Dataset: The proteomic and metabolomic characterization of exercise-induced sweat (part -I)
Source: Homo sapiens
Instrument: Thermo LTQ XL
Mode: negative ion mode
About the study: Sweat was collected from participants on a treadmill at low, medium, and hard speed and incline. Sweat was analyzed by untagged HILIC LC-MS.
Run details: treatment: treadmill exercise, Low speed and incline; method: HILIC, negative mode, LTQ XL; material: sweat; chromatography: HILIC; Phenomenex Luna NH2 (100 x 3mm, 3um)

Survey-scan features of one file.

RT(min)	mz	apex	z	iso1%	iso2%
9.99	121.030	3.3e4	-	-	-
10.00	129.056	2.4e4	-	-	-
10.02	107.045	2.2e4	-	-	-
10.05	107.026	2.3e4	-	-	-
10.07	129.056	1.9e4	-	-	-
10.08	109.041	3.1e4	-	-	-
10.08	134.036	2.1e4	-	-	-
10.10	136.052	3.0e4	-	-	-
10.11	186.807	3.2e4	-	-	-
10.15	129.056	2.0e4	-	-	-
10.16	107.026	2.4e4	-	-	-
10.17	186.800	3.3e4	-	-	-
10.19	186.827	1.8e4	-	-	-
10.20	129.056	2.2e4	-	-	-
10.22	107.025	2.6e4	-	-	-
10.24	174.956	2.0e4	-	-	-
10.24	109.041	3.2e4	-	-	-
10.29	186.803	2.8e4	-	-	-
10.31	121.030	3.6e4	-	-	-
10.36	129.056	2.7e4	-	-	-
10.36	134.037	1.9e4	-	-	-
10.36	174.957	2.1e4	-	-	-
10.36	122.037	2.1e4	-	-	-
10.39	186.797	3.1e4	-	-	-
10.40	107.045	3.5e4	-	-	-
10.41	128.054	1.8e4	-	-	-
10.42	129.056	1.7e4	-	-	-
10.48	145.053	1.9e4	-	-	-
10.49	134.036	2.3e4	-	-	-
10.49	114.020	2.2e4	-	-	-
10.49	186.810	2.2e4	-	-	-
10.49	120.057	2.3e4	-	-	-
10.54	104.036	3.3e4	-	-	-
10.56	135.030	3.5e4	-	-	-
10.56	186.784	1.9e4	-	-	-
10.59	134.037	2.3e4	-	-	-
10.59	135.031	3.8e4	-	-	-
10.59	122.037	2.4e4	-	-	-
10.61	120.057	1.7e4	-	-	-
10.63	129.057	2.1e4	-	-	-
10.64	186.814	2.3e4	-	-	-
10.68	128.960	3.7e4	-	-	-
10.71	186.815	2.8e4	-	-	-
10.73	134.036	2.8e4	-	-	-
10.73	242.944	2.0e4	-	-	-
10.73	174.957	1.6e6	1	4	-
10.73	304.915	8.3e4	-	-	-
10.74	120.057	2.2e4	-	-	-
10.77	146.962	8.4e4	-	-	-
10.77	130.967	3.7e4	-	-	-
10.77	178.949	3.3e4	-	-	-
10.77	186.788	2.4e4	-	-	-
10.77	242.944	2.2e4	-	-	-
10.78	114.021	1.6e4	-	-	-
10.80	135.030	2.9e4	-	-	-
10.82	130.967	3.1e4	-	-	-
10.84	107.045	3.5e4	-	-	-
10.87	114.020	2.6e4	-	-	-
10.92	122.036	2.8e4	-	-	-
10.92	120.057	1.9e4	-	-	-
10.93	134.037	2.8e4	-	-	-
10.96	145.053	1.5e4	-	-	-
10.99	109.041	5.2e4	-	-	-
10.99	186.813	2.0e4	-	-	-
11.00	135.030	3.0e4	-	-	-
11.00	120.057	2.3e4	-	-	-
11.03	106.041	6.6e5	-	-	-
11.03	136.052	4.7e4	-	-	-
11.03	114.020	3.4e4	-	-	-
11.05	145.052	2.9e4	-	-	-
11.05	186.819	1.6e4	-	-	-
11.08	111.021	2.4e4	-	-	-
11.12	135.030	2.2e4	-	-	-
11.12	175.960	1.8e4	-	-	-
11.13	108.021	1.4e4	-	-	-
11.13	120.057	2.4e4	-	-	-
11.13	104.036	2.0e4	-	-	-
11.15	123.021	1.9e4	-	-	-
11.17	135.030	2.3e4	-	-	-
11.17	108.021	2.0e4	-	-	-
11.18	125.036	2.2e4	-	-	-
11.22	175.960	2.3e4	-	-	-
11.22	114.020	3.1e4	-	-	-
11.23	108.021	2.1e4	-	-	-
11.24	122.037	3.3e4	-	-	-
11.25	186.796	2.3e4	-	-	-
11.26	135.030	2.7e4	-	-	-
11.26	186.810	2.2e4	-	-	-
11.28	145.052	2.8e4	-	-	-
11.28	108.021	1.4e4	-	-	-
11.29	111.020	2.6e4	-	-	-
11.29	122.037	2.3e4	-	-	-
11.33	123.020	1.9e4	-	-	-
11.35	104.036	2.1e4	-	-	-
11.36	135.030	2.3e4	-	-	-
11.36	120.057	2.0e4	-	-	-
11.36	114.020	2.6e4	-	-	-
11.39	129.056	1.6e4	-	-	-
11.39	135.030	2.6e4	-	-	-
11.42	104.036	1.9e4	-	-	-
11.43	120.057	2.0e4	-	-	-
11.44	122.036	2.1e4	-	-	-
11.44	186.796	1.9e4	-	-	-
11.45	145.052	2.2e4	-	-	-
11.47	107.026	3.8e4	-	-	-
11.50	125.036	1.6e4	-	-	-
11.52	134.036	3.1e4	-	-	-
11.52	120.057	2.4e4	-	-	-
11.55	122.037	2.2e4	-	-	-
11.56	111.021	2.1e4	-	-	-
11.58	135.030	2.4e4	-	-	-
11.63	128.053	1.7e4	-	-	-
11.66	135.030	3.0e4	-	-	-
11.67	111.020	1.7e4	-	-	-
11.68	114.020	1.6e4	-	-	-
11.70	120.057	2.1e4	-	-	-
11.71	134.037	2.1e4	-	-	-
11.72	145.052	1.8e4	-	-	-
11.73	104.036	1.5e4	-	-	-
11.77	114.020	2.0e4	-	-	-
11.79	129.056	1.8e4	-	-	-
11.80	109.041	4.2e4	-	-	-
11.80	134.036	2.5e4	-	-	-
11.80	122.036	2.3e4	-	-	-
11.80	111.020	2.1e4	-	-	-
11.82	125.036	1.8e4	-	-	-
11.83	128.053	2.0e4	-	-	-
11.84	186.806	1.9e4	-	-	-
11.87	107.025	3.1e4	-	-	-
11.87	122.037	1.7e4	-	-	-
11.92	129.057	2.2e4	-	-	-
11.92	136.052	2.2e4	-	-	-
11.96	129.056	1.5e4	-	-	-
11.97	186.807	2.2e4	-	-	-
11.97	107.026	2.6e4	-	-	-
11.97	128.053	1.5e4	-	-	-
11.99	135.030	2.5e4	-	-	-
11.99	134.037	2.0e4	-	-	-
12.00	129.056	1.9e4	-	-	-
12.00	104.036	2.3e4	-	-	-
12.02	128.054	1.7e4	-	-	-
12.04	104.036	2.2e4	-	-	-
12.06	186.810	2.1e4	-	-	-
12.09	135.030	2.4e4	-	-	-
12.10	100.961	1.9e4	-	-	-
12.11	186.810	2.3e4	-	-	-
12.12	129.056	2.7e4	-	-	-
12.15	186.806	2.6e4	-	-	-
12.24	100.961	2.1e4	-	-	-
12.26	186.807	2.3e4	-	-	-
12.29	129.056	1.9e4	-	-	-
12.34	121.030	4.5e4	-	-	-
12.35	109.041	2.1e4	-	-	-
12.35	129.056	2.4e4	-	-	-
12.36	100.961	2.4e4	-	-	-
12.37	128.960	3.7e4	-	-	-
12.38	140.987	1.9e4	-	-	-
12.45	129.056	2.5e4	-	-	-
12.47	135.030	3.2e4	-	-	-
12.47	186.797	2.5e4	-	-	-
12.51	186.794	2.2e4	-	-	-
12.57	129.056	3.3e4	-	-	-
12.60	186.809	2.5e4	-	-	-
12.63	186.808	2.2e4	-	-	-
12.65	128.960	2.7e4	-	-	-
12.66	129.056	2.7e4	-	-	-
12.70	140.987	2.5e4	-	-	-
12.73	129.056	3.8e4	-	-	-
12.75	135.030	4.5e4	-	-	-
12.81	135.030	3.7e4	-	-	-
12.81	186.814	2.6e4	-	-	-
12.90	135.030	3.4e4	-	-	-
12.96	186.805	2.7e4	-	-	-
12.97	128.960	2.0e4	-	-	-
13.00	186.807	2.3e4	-	-	-
13.03	128.960	1.9e4	-	-	-
13.04	140.987	2.8e4	-	-	-
13.05	129.056	3.0e4	-	-	-
13.10	128.960	2.4e4	-	-	-
13.12	121.030	3.3e4	-	-	-
13.14	140.987	2.2e4	-	-	-
13.15	129.056	3.0e4	-	-	-
13.24	135.030	3.7e4	-	-	-
13.31	128.961	2.2e4	-	-	-
13.37	121.030	3.2e4	-	-	-
13.37	128.960	2.6e4	-	-	-
13.45	121.030	3.4e4	-	-	-
13.46	129.056	3.5e4	-	-	-
13.48	140.987	3.4e4	-	-	-
13.52	128.960	2.5e4	-	-	-
13.53	115.040	2.1e4	-	-	-
13.57	186.801	2.5e4	-	-	-
13.68	128.961	2.1e4	-	-	-
13.73	128.960	2.1e4	-	-	-
13.75	135.030	4.1e4	-	-	-
13.76	186.821	2.5e4	-	-	-
13.77	186.788	3.5e4	-	-	-
13.77	186.799	2.8e4	-	-	-
13.80	257.070	3.9e4	-	-	-
13.83	135.031	3.9e4	-	-	-
13.84	121.030	3.1e4	-	-	-
13.90	129.056	3.7e4	-	-	-
13.96	257.071	2.6e4	-	-	-
13.97	100.961	7.1e4	-	-	-
13.99	186.789	3.0e4	-	-	-
14.02	135.030	3.0e4	-	-	-
14.05	186.820	3.0e4	-	-	-
14.06	249.037	2.2e4	-	-	-
14.10	135.030	3.7e4	-	-	-
14.10	257.070	2.7e4	-	-	-
14.15	135.030	3.4e4	-	-	-
14.17	186.786	6.3e4	-	-	-
14.18	121.030	2.5e4	-	-	-
14.25	129.056	3.8e4	-	-	-
14.26	121.030	2.5e4	-	-	-
14.29	186.807	2.5e4	-	-	-
14.31	121.030	2.7e4	-	-	-
14.35	128.960	2.1e4	-	-	-
14.39	128.960	2.7e4	-	-	-
14.40	129.056	3.1e4	-	-	-
14.40	121.030	2.2e4	-	-	-
14.40	257.069	3.3e4	-	-	-
14.42	129.056	3.3e4	-	-	-
14.48	186.803	3.2e4	-	-	-
14.50	135.030	3.8e4	-	-	-
14.50	129.056	2.9e4	-	-	-
14.52	128.960	3.2e4	-	-	-
14.59	128.960	2.5e4	-	-	-
14.61	121.030	2.5e4	-	-	-
14.62	257.070	3.3e4	-	-	-
14.65	129.057	2.2e4	-	-	-
14.66	186.821	2.5e4	-	-	-
14.69	121.030	3.9e4	-	-	-
14.71	135.031	3.3e4	-	-	-
14.74	129.056	3.3e4	-	-	-
14.74	128.960	3.0e4	-	-	-
14.76	257.070	3.7e4	-	-	-
14.79	129.056	3.3e4	-	-	-
14.84	129.056	3.1e4	-	-	-
14.85	257.070	3.2e4	-	-	-
14.85	121.030	2.2e4	-	-	-
14.89	135.030	3.9e4	-	-	-
14.89	128.960	2.8e4	-	-	-
14.92	121.030	3.3e4	-	-	-
14.93	129.056	4.4e4	-	-	-
14.93	257.068	2.1e4	-	-	-
14.95	186.808	2.8e4	-	-	-
14.95	257.070	3.5e4	-	-	-
14.96	186.793	2.5e4	-	-	-
14.98	128.960	3.3e4	-	-	-
15.02	186.819	3.0e4	-	-	-
15.03	193.054	2.2e4	-	-	-
15.06	129.056	3.0e4	-	-	-
15.07	128.960	3.4e4	-	-	-
15.09	257.070	3.1e4	-	-	-
15.15	135.030	4.2e4	-	-	-
15.24	257.070	3.6e4	-	-	-
15.31	135.031	2.5e4	-	-	-
15.31	128.960	3.2e4	-	-	-
15.39	257.070	3.3e4	-	-	-
15.40	135.030	3.6e4	-	-	-
15.41	128.960	3.0e4	-	-	-
15.44	121.030	2.1e4	-	-	-
15.46	129.056	3.3e4	-	-	-
15.50	257.070	3.6e4	-	-	-
15.51	135.031	3.1e4	-	-	-
15.58	257.070	3.7e4	-	-	-
15.62	129.056	3.4e4	-	-	-
15.63	186.819	2.8e4	-	-	-
15.64	128.960	2.9e4	-	-	-
15.65	193.054	2.5e4	-	-	-
15.68	186.793	4.1e4	-	-	-
15.74	135.030	4.3e4	-	-	-
15.78	257.070	3.9e4	-	-	-
15.84	129.056	2.7e4	-	-	-
15.85	135.030	3.3e4	-	-	-
15.89	186.809	2.7e4	-	-	-
15.89	257.070	3.1e4	-	-	-
15.92	129.056	4.0e4	-	-	-
15.92	135.031	2.7e4	-	-	-
15.93	186.802	3.8e4	-	-	-
15.95	257.070	3.7e4	-	-	-
15.99	186.819	4.0e4	-	-	-
16.05	129.056	4.3e4	-	-	-
16.10	257.070	3.6e4	-	-	-
16.11	135.030	3.0e4	-	-	-
16.14	257.070	3.0e4	-	-	-
16.18	186.797	3.2e4	-	-	-
16.21	186.819	3.4e4	-	-	-
16.23	257.070	3.6e4	-	-	-
16.23	121.030	3.3e4	-	-	-
16.25	135.030	3.3e4	-	-	-
16.29	186.825	2.5e4	-	-	-
16.30	135.030	3.1e4	-	-	-
16.32	186.801	3.0e4	-	-	-
16.32	128.960	3.7e4	-	-	-
16.33	129.056	3.2e4	-	-	-
16.35	186.803	3.2e4	-	-	-
16.37	186.814	2.8e4	-	-	-
16.43	186.815	2.7e4	-	-	-
16.43	129.056	3.1e4	-	-	-
16.45	257.071	4.0e4	-	-	-
16.52	128.960	3.9e4	-	-	-
16.52	257.070	2.9e4	-	-	-
16.53	129.056	2.9e4	-	-	-
16.56	135.031	3.7e4	-	-	-
16.61	257.070	3.6e4	-	-	-
16.63	129.056	3.0e4	-	-	-
16.65	186.808	3.6e4	-	-	-
16.67	128.961	3.5e4	-	-	-
16.69	135.030	2.7e4	-	-	-
16.71	257.071	3.4e4	-	-	-
16.73	186.802	3.1e4	-	-	-
16.73	129.056	2.7e4	-	-	-
16.76	186.812	3.8e4	-	-	-
16.78	129.056	2.5e4	-	-	-
16.82	186.809	2.8e4	-	-	-
16.84	128.960	3.8e4	-	-	-
16.88	257.070	3.6e4	-	-	-
16.89	166.016	2.6e4	-	-	-
16.90	186.813	3.4e4	-	-	-
16.90	135.030	2.6e4	-	-	-
16.99	186.809	2.8e4	-	-	-
17.04	186.816	3.1e4	-	-	-
17.05	186.797	3.0e4	-	-	-
17.07	129.056	2.9e4	-	-	-
17.09	121.030	2.6e4	-	-	-
17.10	128.960	4.1e4	-	-	-
17.12	135.030	2.7e4	-	-	-
17.14	257.070	3.6e4	-	-	-
17.17	129.056	2.4e4	-	-	-
17.21	186.817	3.3e4	-	-	-
17.22	186.795	2.7e4	-	-	-
17.29	128.960	3.3e4	-	-	-
17.32	186.800	3.4e4	-	-	-
17.37	121.030	2.0e4	-	-	-
17.39	257.070	3.9e4	-	-	-
17.41	129.056	3.1e4	-	-	-
17.48	186.814	3.6e4	-	-	-
17.49	100.961	4.1e4	-	-	-
17.49	128.960	3.6e4	-	-	-
17.57	128.960	4.1e4	-	-	-
17.58	186.811	3.1e4	-	-	-
17.62	100.961	4.2e4	-	-	-
17.64	186.807	2.2e4	-	-	-
17.66	257.070	3.5e4	-	-	-
17.66	129.056	2.5e4	-	-	-
17.73	257.068	3.0e4	-	-	-
17.74	100.961	4.4e4	-	-	-
17.76	135.031	2.3e4	-	-	-
17.76	129.057	2.9e4	-	-	-
17.77	257.070	4.1e4	-	-	-
17.81	186.812	2.9e4	-	-	-
17.87	186.811	3.4e4	-	-	-
17.92	257.070	4.0e4	-	-	-
17.92	186.808	3.2e4	-	-	-
17.93	135.030	2.3e4	-	-	-
17.93	186.783	3.0e4	-	-	-
17.94	186.820	2.5e4	-	-	-
17.96	128.960	3.0e4	-	-	-
17.97	121.030	2.9e4	-	-	-
18.01	186.803	3.1e4	-	-	-
18.06	257.070	3.3e4	-	-	-
18.08	128.960	3.0e4	-	-	-
18.14	186.814	3.1e4	-	-	-
18.19	186.801	3.2e4	-	-	-
18.20	257.070	3.0e4	-	-	-
18.21	128.960	3.9e4	-	-	-
18.27	100.961	3.6e4	-	-	-
18.33	186.814	3.2e4	-	-	-
18.36	100.961	3.3e4	-	-	-
18.39	257.070	3.4e4	-	-	-
18.42	186.817	2.2e4	-	-	-
18.43	100.961	3.9e4	-	-	-
18.44	128.960	3.7e4	-	-	-
18.55	186.815	3.2e4	-	-	-
18.60	257.070	3.3e4	-	-	-
18.66	129.056	2.8e4	-	-	-
18.69	257.069	3.7e4	-	-	-
18.84	129.056	2.1e4	-	-	-
18.87	257.071	3.7e4	-	-	-
18.88	128.960	3.5e4	-	-	-
18.89	100.961	3.9e4	-	-	-
18.97	257.070	3.3e4	-	-	-
19.06	257.071	4.1e4	-	-	-
19.08	128.960	3.5e4	-	-	-
19.09	186.811	3.2e4	-	-	-
19.15	186.819	2.2e4	-	-	-
19.22	128.960	4.0e4	-	-	-
19.24	186.807	2.8e4	-	-	-
19.37	135.030	1.9e4	-	-	-
19.39	257.071	4.0e4	-	-	-
19.39	121.030	2.3e4	-	-	-
19.40	129.056	2.1e4	-	-	-
19.41	128.960	3.6e4	-	-	-
19.42	186.791	2.5e4	-	-	-
19.47	186.802	3.2e4	-	-	-
19.65	186.811	3.1e4	-	-	-
19.68	129.056	1.7e4	-	-	-
19.71	128.960	3.6e4	-	-	-
